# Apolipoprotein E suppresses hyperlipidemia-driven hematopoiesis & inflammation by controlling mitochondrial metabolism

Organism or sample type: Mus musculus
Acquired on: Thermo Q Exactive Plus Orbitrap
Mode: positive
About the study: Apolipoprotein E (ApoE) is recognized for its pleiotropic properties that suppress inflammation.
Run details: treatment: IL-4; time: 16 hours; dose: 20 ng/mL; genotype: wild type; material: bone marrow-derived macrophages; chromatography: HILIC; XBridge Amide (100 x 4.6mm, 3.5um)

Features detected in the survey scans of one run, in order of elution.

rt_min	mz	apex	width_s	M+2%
12.67	248.0874	2.2e5	12	-
12.67	294.1547	2.2e5	20	-
12.67	266.1054	2.1e5	20	-
12.67	131.0816	2.0e5	37	-
12.67	662.9766	1.9e5	7	-
12.67	364.1417	1.7e5	13	-
12.67	292.0173	1.7e5	7	-
12.67	213.4917	1.5e5	10	-
12.67	210.6097	1.5e5	13	-
12.67	408.1793	1.3e5	12	-
12.67	228.1957	1.3e5	20	-
12.67	184.0734	1.2e5	12	-
12.67	381.1685	1.2e5	13	-
12.67	220.0814	1.1e5	19	-
12.67	260.1608	1.1e5	19	-
12.67	308.1163	1.1e5	15	-
12.67	257.1008	9.0e4	10	-
12.67	388.2542	8.8e4	14	-
12.67	172.1333	7.8e4	13	-
12.67	202.1073	7.2e4	24	-
12.69	754.0618	7.7e5	7	-
12.69	461.0349	7.3e5	10	-
12.69	195.0168	6.8e5	12	-
12.69	381.0933	6.6e5	8	-
12.69	270.0964	5.8e5	8	-
12.69	194.0324	5.6e5	10	-
12.69	133.0739	4.2e5	13	-
12.69	308.0910	3.7e5	27	-
12.69	776.0441	3.0e5	8	-
12.69	122.9951	2.8e5	8	-
12.69	332.0670	2.5e5	8	-
12.69	375.9555	2.1e5	17	-
12.69	67.0418	1.7e5	124	-
12.69	238.0920	1.6e5	12	-
12.69	405.0677	1.6e5	7	-
12.69	234.0351	1.4e5	18	-
12.69	428.1759	1.3e5	12	-
12.69	580.9833	1.3e5	10	-
12.69	127.0727	1.2e5	25	-
12.69	167.0447	1.1e5	13	-
12.69	198.0529	9.9e4	20	-
12.69	298.0967	9.6e4	22	-
12.69	280.1214	9.6e4	8	-
12.69	233.8909	8.6e4	8	-
12.69	144.1020	8.3e4	56	-
12.69	328.1394	7.7e4	14	-
12.72	845.1481	1.1e6	8	-
12.72	212.0294	1.1e6	10	-
12.72	312.0022	8.3e5	10	-
12.72	275.0516	8.1e5	10	-
12.72	231.9885	6.1e5	13	-
12.72	191.0664	4.0e5	12	-
12.72	343.1123	3.9e5	7	-
12.72	235.0220	3.8e5	13	-
12.72	132.0728	3.6e5	10	-
12.72	132.0818	2.6e5	12	-
12.72	257.0418	2.3e5	24	-
12.72	123.9791	2.3e5	8	-
12.72	505.0274	2.2e5	8	-
12.72	278.1056	1.8e5	17	-
12.72	284.0800	1.7e5	13	-
12.72	672.0679	1.6e5	8	-
12.72	397.1449	1.5e5	10	-
12.72	132.0698	1.3e5	12	-
12.72	186.0528	1.2e5	8	-
12.72	332.0429	1.2e5	10	-
12.72	327.9762	1.1e5	7	-
12.72	132.1334	1.0e5	12	-
12.72	208.1183	8.4e4	12	-
12.72	216.9984	8.2e4	7	-
12.72	336.0385	7.8e4	7	-
12.72	149.0823	7.2e4	118	-
12.75	136.0481	1.3e6	18	-
12.75	867.1298	5.2e5	8	-
12.75	325.1015	4.2e5	8	-
12.75	578.1128	4.0e5	8	-
12.75	212.0043	3.3e5	12	-
12.75	212.0603	3.3e5	15	-
12.75	210.6127	3.1e5	10	-
12.75	213.4883	3.0e5	8	-
12.75	678.0767	2.6e5	10	-
12.75	212.1618	2.4e5	10	-
12.75	212.0205	2.2e5	12	-
12.75	114.0617	1.8e5	10	-
12.75	162.9879	1.4e5	12	-
12.75	667.0862	1.2e5	7	-
12.75	217.0110	1.2e5	10	-
12.75	276.0667	1.0e5	7	-
12.75	77.0710	9.9e4	32	-
12.75	275.0391	9.4e4	13	-
12.75	332.0018	8.9e4	13	-
12.75	132.0198	8.5e4	8	-
12.75	889.1103	7.9e4	7	-
12.78	467.0424	7.5e5	10	23
12.78	170.0923	1.9e5	8	-
12.78	700.0576	1.3e5	7	-
12.78	86.0713	1.1e5	30	-
12.78	126.0663	1.1e5	15	-
12.78	177.0747	8.7e4	12	-
12.80	156.0767	8.5e5	13	-
